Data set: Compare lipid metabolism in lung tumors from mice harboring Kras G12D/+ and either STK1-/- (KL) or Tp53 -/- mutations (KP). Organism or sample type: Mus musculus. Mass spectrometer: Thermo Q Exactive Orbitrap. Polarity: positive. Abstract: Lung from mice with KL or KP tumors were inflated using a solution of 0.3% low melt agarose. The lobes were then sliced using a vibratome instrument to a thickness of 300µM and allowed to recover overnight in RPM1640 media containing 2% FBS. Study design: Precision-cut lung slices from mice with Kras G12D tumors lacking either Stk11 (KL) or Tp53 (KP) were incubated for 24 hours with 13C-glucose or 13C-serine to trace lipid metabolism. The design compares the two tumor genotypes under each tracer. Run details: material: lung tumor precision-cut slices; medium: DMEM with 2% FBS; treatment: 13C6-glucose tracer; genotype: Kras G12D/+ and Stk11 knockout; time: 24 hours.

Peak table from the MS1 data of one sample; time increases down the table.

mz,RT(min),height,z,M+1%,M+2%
1553.381,14.26,8.6e5,1,103,87
1525.347,14.26,8.5e5,1,123,62
644.665,14.26,8.3e5,-,-,-
658.662,14.26,7.8e5,1,42,-
810.637,14.26,7.7e5,-,-,-
646.672,14.26,7.7e5,-,-,-
886.858,14.26,7.2e5,1,70,-
902.701,14.27,9.8e5,1,55,-
819.667,14.27,9.4e5,-,-,-
731.592,14.27,6.5e5,-,-,-
1576.367,14.28,1.2e6,1,77,-
721.589,14.29,1.6e6,-,-,-
939.857,14.29,1.1e6,-,-,-
1014.924,14.29,8.9e5,-,-,-
911.825,14.29,7.9e5,-,-,-
733.599,14.29,7.6e5,1,39,55
883.772,14.30,2.1e6,-,-,-
707.541,14.30,6.5e5,-,-,-
645.677,14.30,8.1e5,-,-,-
641.663,14.30,7.5e5,-,-,-
783.762,14.30,7.0e5,-,-,-
802.632,14.31,3.0e6,1,54,19
820.733,14.31,2.3e6,1,42,-
847.689,14.31,1.8e6,1,73,-
608.632,14.31,1.5e6,1,38,-
910.816,14.31,1.4e6,-,-,-
814.712,14.31,1.4e6,-,-,-
622.537,14.31,1.3e6,1,39,-
610.638,14.31,1.2e6,1,34,-
884.826,14.31,9.5e5,-,-,-
722.593,14.31,8.5e5,-,-,-
627.615,14.31,8.1e5,1,51,-
600.605,14.31,7.8e5,-,-,-
931.841,14.31,7.5e5,-,-,-
607.629,14.31,7.4e5,-,-,-
913.762,14.31,7.1e5,1,65,-
612.645,14.31,6.8e5,-,-,-
590.571,14.31,6.5e5,-,-,-
604.618,14.31,6.5e5,-,-,-
617.581,14.32,6.8e6,1,41,13
951.740,14.32,3.5e6,1,66,-
932.806,14.32,1.6e6,-,-,-
596.591,14.32,1.5e6,1,50,-
619.527,14.32,1.4e6,1,39,-
629.622,14.32,1.2e6,-,-,-
598.598,14.32,1.1e6,1,36,-
953.800,14.32,1.1e6,-,-,-
592.578,14.32,1.0e6,-,-,-
606.625,14.32,9.6e5,-,-,-
594.585,14.33,1.3e6,-,-,-
595.588,14.33,9.2e5,-,-,-
874.653,14.33,9.2e5,-,-,-
643.669,14.33,7.6e5,-,-,-
940.866,14.33,6.5e5,-,-,-
1001.836,14.34,2.0e6,-,-,-
909.810,14.35,4.0e6,-,-,-
929.747,14.35,3.5e6,-,-,-
672.592,14.35,3.3e6,1,48,14
709.599,14.35,1.0e6,-,-,-
593.581,14.35,6.6e5,-,-,-
943.714,14.36,4.3e6,-,-,-
828.647,14.36,4.2e6,1,57,19
852.684,14.36,2.5e6,1,56,-
952.796,14.36,1.7e6,-,-,-
635.574,14.36,9.1e5,1,55,-
758.383,14.36,8.9e5,-,-,-
711.605,14.36,8.7e5,-,-,-
586.608,14.36,7.6e5,-,-,-
633.567,14.37,1.5e6,1,42,-
666.688,14.37,1.2e6,1,36,65
549.564,14.37,1.1e6,-,-,-
547.557,14.37,6.7e5,-,-,-
704.581,14.37,6.4e5,1,71,-
628.551,14.37,1.5e6,-,-,-
964.807,14.37,1.3e6,1,80,-
551.571,14.37,1.2e6,-,-,-
933.786,14.37,1.0e6,-,-,-
567.575,14.37,9.2e5,-,-,-
558.545,14.37,8.1e5,-,-,-
570.585,14.37,7.5e5,-,-,-
553.577,14.37,6.6e5,-,-,-
908.806,14.38,6.3e6,-,-,-
652.642,14.38,4.7e6,1,35,-
654.649,14.38,3.4e6,1,30,24
633.627,14.38,2.5e6,-,-,-
636.638,14.38,2.3e6,1,39,29
578.521,14.38,1.3e6,-,-,-
1013.921,14.38,1.2e6,-,-,-
540.534,14.38,9.7e5,-,-,-
569.581,14.38,9.2e5,-,-,-
584.601,14.38,8.2e5,-,-,-
707.592,14.38,8.1e5,-,-,-
552.574,14.38,7.5e5,-,-,-
550.567,14.38,7.2e5,-,-,-
650.685,14.38,6.9e5,-,-,-
585.605,14.38,6.7e5,-,-,-
568.578,14.38,6.6e5,-,-,-
634.631,14.39,2.9e6,1,57,-
1011.914,14.39,1.3e6,-,-,-
1575.363,14.39,1.2e6,-,-,-
606.618,14.39,9.8e5,1,58,-
694.616,14.39,8.3e5,-,-,-
565.567,14.39,8.1e5,-,-,-
695.619,14.39,7.4e5,-,-,-
652.536,14.39,6.9e5,-,-,-
631.566,14.40,4.6e6,-,-,-
601.518,14.40,1.4e6,1,55,-
629.550,14.41,4.2e6,1,44,-
876.647,14.41,4.2e6,1,58,19
878.699,14.41,2.4e6,1,62,-
678.618,14.42,9.3e5,-,-,-
596.561,14.43,4.5e6,1,40,-
904.768,14.43,7.2e5,-,-,-
822.673,14.44,7.0e5,-,-,-
1320.159,14.44,7.3e5,1,75,53
890.728,14.44,7.2e5,-,-,-
902.759,14.45,2.7e6,1,67,-
1000.833,14.45,2.5e6,-,-,-
1315.203,14.45,2.0e6,1,89,51
854.699,14.45,1.1e6,1,50,-
1028.863,14.45,1.1e6,-,-,-
675.531,14.46,1.0e6,1,50,-
687.547,14.46,8.1e5,1,62,-
652.722,14.46,7.5e5,-,-,-
639.679,14.46,7.3e5,-,-,-
887.779,14.46,6.8e5,-,-,-
1017.935,14.46,6.7e5,-,-,-
626.635,14.48,4.8e6,1,36,-
823.736,14.48,4.6e6,1,46,40
839.697,14.48,3.4e6,1,55,-
820.725,14.48,3.2e6,-,-,-
628.642,14.48,2.9e6,-,-,-
822.733,14.48,2.8e6,-,-,-
696.626,14.48,1.8e6,1,58,19
1010.911,14.48,1.6e6,-,-,-
835.776,14.48,1.6e6,1,54,96
640.682,14.48,1.6e6,1,42,-
919.848,14.48,1.5e6,-,-,-
654.729,14.48,1.1e6,1,44,81
630.647,14.48,9.8e5,-,-,-
1029.867,14.48,9.4e5,1,39,-
636.669,14.48,8.4e5,1,66,-
830.759,14.48,7.9e5,-,-,-
650.716,14.48,7.1e5,-,-,-
648.553,14.48,6.9e5,-,-,-
833.769,14.49,1.8e6,-,-,-
638.676,14.49,1.4e6,-,-,-
839.789,14.49,1.4e6,1,39,39
642.689,14.49,1.3e6,1,46,-
889.725,14.49,9.4e5,-,-,-
644.696,14.49,8.4e5,-,-,-
892.677,14.50,6.9e5,-,-,-
632.634,14.51,6.3e6,-,-,-
821.729,14.51,5.6e6,-,-,-
643.597,14.51,4.5e6,1,43,22
608.560,14.51,4.0e6,1,36,20
831.763,14.51,1.5e6,1,45,-
838.786,14.51,1.3e6,-,-,-
629.645,14.51,1.3e6,-,-,-
874.629,14.51,1.2e6,-,-,-
623.561,14.51,1.1e6,1,42,-
829.756,14.51,1.1e6,-,-,-
634.641,14.51,1.0e6,1,34,-
645.543,14.51,2.7e6,1,40,-
886.776,14.51,2.5e6,-,-,-
846.292,14.51,2.1e6,1,71,52
673.578,14.51,1.5e6,1,39,-
695.558,14.51,1.1e6,1,47,-
960.790,14.51,8.7e5,-,-,-
834.773,14.51,7.6e5,-,-,-
982.879,14.52,4.9e6,1,76,-
693.613,14.52,1.6e6,-,-,-
668.654,14.53,4.3e6,1,43,15
633.637,14.53,3.1e6,-,-,-
662.593,14.53,7.0e5,1,43,-
654.566,14.55,2.2e6,-,-,-
603.533,14.55,2.0e6,1,46,-
897.730,14.55,7.4e5,-,-,-
581.550,14.56,7.2e6,1,37,8
563.539,14.56,6.4e6,1,43,9
958.786,14.56,3.9e6,1,64,-
944.716,14.56,2.8e6,1,57,-
653.549,14.56,2.6e6,1,45,-
657.576,14.56,2.4e6,1,61,106
843.731,14.56,2.2e6,-,-,-
1022.816,14.56,2.1e6,-,-,-
673.629,14.56,1.8e6,-,-,-
661.590,14.56,1.7e6,-,-,-
780.759,14.56,1.2e6,-,-,-
920.851,14.56,8.9e5,1,40,-
584.561,14.56,7.1e5,-,-,-
631.566,14.57,7.1e6,1,41,-
771.684,14.57,3.3e6,1,29,-
664.691,14.57,1.5e6,1,45,-
660.678,14.57,1.1e6,1,53,-
956.806,14.57,6.6e5,-,-,-
974.807,14.58,6.6e6,1,25,-
828.647,14.58,3.6e6,1,51,18
672.625,14.58,3.1e6,-,-,-
844.734,14.58,1.6e6,-,-,-
716.618,14.58,1.6e6,1,49,-
662.684,14.58,1.3e6,1,51,-
658.671,14.58,8.6e5,1,43,-
731.592,14.59,6.5e6,1,68,-
618.618,14.59,6.4e6,-,-,-
770.680,14.59,5.0e6,-,-,-
654.658,14.59,3.5e6,1,43,58
728.582,14.59,2.2e6,1,59,96
666.698,14.59,1.4e6,1,39,60
613.555,14.59,1.0e6,-,-,-
806.569,14.59,8.8e5,-,-,-
854.757,14.59,8.7e5,-,-,-
878.664,14.59,8.2e5,1,49,-
741.625,14.59,7.0e5,-,-,-
743.632,14.59,6.9e5,1,54,109
993.730,14.59,6.7e5,-,-,-
1023.820,14.60,1.4e6,-,-,-
651.532,14.60,1.4e6,1,50,-
674.631,14.60,8.9e5,-,-,-
747.645,14.60,8.1e5,1,56,66
855.668,14.61,9.5e5,-,-,-
629.550,14.62,4.8e6,1,47,-
677.547,14.62,1.5e6,1,61,-
694.670,14.62,6.9e5,-,-,-
619.621,14.63,3.1e6,1,32,-
897.709,14.63,2.7e6,1,63,-
957.787,14.63,7.8e5,-,-,-
655.566,14.64,3.5e6,1,58,-
1005.867,14.64,1.0e6,-,-,-
781.762,14.64,7.6e5,-,-,-
977.756,14.64,2.0e6,1,76,-
826.634,14.64,7.7e5,-,-,-
914.816,14.65,1.8e6,1,69,-
916.676,14.65,9.3e5,1,43,-
1009.898,14.65,8.9e5,-,-,-
954.847,14.66,6.0e6,1,62,-
998.807,14.66,2.5e6,-,-,-
1004.864,14.66,1.4e6,-,-,-
1001.756,14.66,7.9e5,-,-,-
666.603,14.67,9.9e5,-,-,-
607.566,14.68,7.3e5,1,46,-
662.644,14.69,2.2e6,1,52,14
644.634,14.69,1.6e6,1,50,-
1008.894,14.69,1.1e6,-,-,-
882.760,14.70,2.9e6,-,-,-
936.838,14.70,9.0e5,-,-,-
873.705,14.71,2.0e6,1,54,40
622.577,14.71,6.9e5,1,46,-
920.710,14.71,4.7e6,1,58,-
872.702,14.71,1.7e6,-,-,-
932.775,14.71,1.5e6,-,-,-
923.721,14.71,1.0e6,1,53,66
1006.878,14.72,8.5e5,-,-,-
941.810,14.72,7.7e5,-,-,-
947.879,14.73,2.1e6,1,69,34
922.717,14.74,1.0e6,-,-,-
896.708,14.75,3.6e6,-,-,-
709.598,14.75,2.8e6,1,48,46
704.582,14.75,2.5e6,1,49,92
862.734,14.75,6.5e5,-,-,-
707.592,14.76,2.7e6,-,-,-
907.793,14.76,2.3e6,-,-,-
708.595,14.76,2.2e6,-,-,-
978.839,14.78,1.4e6,-,-,-
759.614,14.78,7.7e5,-,-,-
658.584,14.78,6.5e5,-,-,-
881.756,14.78,5.1e6,-,-,-
648.592,14.78,4.5e6,1,55,10
906.790,14.78,3.8e6,-,-,-
720.665,14.78,3.2e6,1,60,18
931.772,14.78,2.4e6,-,-,-
919.716,14.78,2.2e6,-,-,-
599.503,14.78,2.2e6,-,-,-
1498.409,14.78,1.5e6,-,-,-
810.791,14.79,2.1e6,-,-,-
928.796,14.79,1.3e6,1,66,-
657.581,14.80,1.0e6,-,-,-
852.743,14.82,3.9e6,-,-,-
676.660,14.82,2.6e6,1,62,31
683.592,14.84,5.0e6,1,64,-
1499.410,14.84,1.9e6,1,133,97
701.652,14.84,7.7e5,-,-,-
685.598,14.85,6.5e6,1,43,64
680.582,14.85,3.4e6,1,47,50
699.646,14.85,1.3e6,-,-,-
811.795,14.85,1.2e6,-,-,-
865.725,14.85,9.5e5,-,-,-
695.632,14.85,8.2e5,1,42,91
693.624,14.85,8.1e5,1,46,-
853.747,14.85,2.4e6,-,-,-
663.647,14.85,9.9e5,1,39,-
858.694,14.85,9.9e5,1,50,-
1503.407,14.85,8.8e5,-,-,-
1709.463,14.85,7.6e5,-,-,-
843.683,14.86,2.9e6,-,-,-
852.765,14.87,2.8e6,-,-,-
826.766,14.87,2.3e6,-,-,-
955.772,14.87,1.3e6,-,-,-
861.731,14.87,1.2e6,-,-,-
936.792,14.87,9.9e5,-,-,-
518.368,14.87,8.3e5,-,-,-
624.592,14.87,8.2e5,-,-,-
549.487,14.88,5.5e6,-,-,-
864.775,14.88,1.3e6,-,-,-
859.785,14.88,6.5e5,-,-,-
1632.430,14.89,1.1e6,1,120,-
600.506,14.89,1.0e6,-,-,-
1630.486,14.89,8.4e5,-,-,-
1704.508,14.89,8.3e5,1,115,-
836.770,14.89,7.8e5,-,-,-
1627.475,14.90,3.0e6,1,108,-
853.768,14.90,1.7e6,-,-,-
1681.522,14.90,1.1e6,1,121,83
885.810,14.90,6.6e5,-,-,-
1007.883,14.90,6.5e5,-,-,-
863.780,14.91,9.5e5,-,-,-
524.475,14.91,6.6e5,-,-,-
934.785,14.92,4.4e6,-,-,-
550.491,14.92,2.3e6,1,16,-
929.778,14.92,1.6e6,-,-,-
878.762,14.92,1.3e6,-,-,-
1629.482,14.92,1.9e6,-,-,-
736.618,14.92,7.2e5,-,-,-
1710.472,14.92,6.7e5,1,84,-
523.472,14.93,1.5e6,-,-,-
577.519,14.94,3.1e6,1,49,-
928.774,14.94,2.3e6,-,-,-
733.608,14.94,1.5e6,1,61,-
675.611,14.94,1.1e6,1,37,-
737.621,14.94,1.0e6,1,54,-
1706.446,14.94,9.9e5,1,128,107
730.597,14.94,9.3e5,1,64,78
1423.963,14.94,8.2e5,-,-,-
930.781,14.94,8.0e5,-,-,-
735.614,14.95,1.7e6,-,-,-
884.805,14.95,9.6e5,-,-,-
865.780,14.95,7.7e5,-,-,-
573.487,14.95,7.2e5,1,48,-
1445.946,14.95,7.0e5,1,77,-
766.634,14.95,7.0e5,-,-,-
674.608,14.97,2.2e6,-,-,-
1424.968,14.97,7.5e5,-,-,-
638.644,14.98,2.5e6,1,43,20
1440.991,14.98,1.3e6,1,77,-
961.888,14.98,8.2e5,-,-,-
1701.491,14.98,2.0e6,-,-,-
1703.501,14.98,1.2e6,-,-,-
831.731,14.98,7.4e5,1,59,-
712.681,14.98,7.2e5,1,45,-
879.763,14.99,7.6e5,-,-,-
904.812,14.99,6.9e5,-,-,-
830.699,15.00,9.0e5,-,-,-
761.588,15.00,7.2e5,-,-,-
930.811,15.00,6.8e5,-,-,-
817.717,15.01,9.3e5,-,-,-
926.780,15.02,4.4e6,-,-,-
956.774,15.02,8.0e5,-,-,-
552.506,15.03,1.9e6,1,27,-
704.633,15.03,6.9e5,-,-,-
1702.494,15.04,1.5e6,-,-,-
709.608,15.04,1.4e6,1,65,93
905.755,15.05,4.9e6,1,65,-
706.597,15.05,1.3e6,1,44,28
940.796,15.05,1.2e6,-,-,-
1775.507,15.05,1.1e6,1,112,81
1782.470,15.05,8.1e5,-,-,-
624.506,15.05,6.6e5,-,-,-
879.744,15.05,1.3e6,1,59,-
713.621,15.05,8.5e5,-,-,-
1780.463,15.06,8.3e5,-,-,-
660.727,15.08,1.4e6,1,66,-
927.784,15.09,2.9e6,-,-,-
844.734,15.10,5.5e6,1,42,-
664.691,15.10,4.1e6,1,54,-
648.687,15.10,3.8e6,1,59,-
680.744,15.10,2.6e6,1,62,105
654.707,15.10,2.5e6,1,44,57
1551.362,15.10,2.5e6,1,118,74
644.674,15.10,2.3e6,1,51,-
678.738,15.10,2.1e6,-,-,-
674.725,15.10,2.1e6,1,50,76
664.741,15.10,1.9e6,1,46,71
662.734,15.10,1.9e6,1,56,-
1300.282,15.10,1.8e6,1,81,65
614.623,15.10,1.6e6,1,63,-
642.667,15.10,1.3e6,1,45,-
709.692,15.10,8.6e5,1,56,-
638.654,15.11,6.9e6,1,39,38
666.697,15.11,6.6e6,1,49,106
672.626,15.11,6.5e6,1,49,16
670.711,15.11,5.3e6,1,42,71
658.671,15.11,3.8e6,1,34,50
646.680,15.11,3.2e6,1,55,-
662.684,15.11,2.8e6,1,51,-
1529.381,15.11,2.1e6,1,104,86
679.741,15.11,1.5e6,-,-,-
1322.264,15.11,1.1e6,1,97,-
659.724,15.11,1.1e6,-,-,-
798.711,15.11,8.9e5,-,-,-
1455.366,15.11,6.5e5,1,111,-
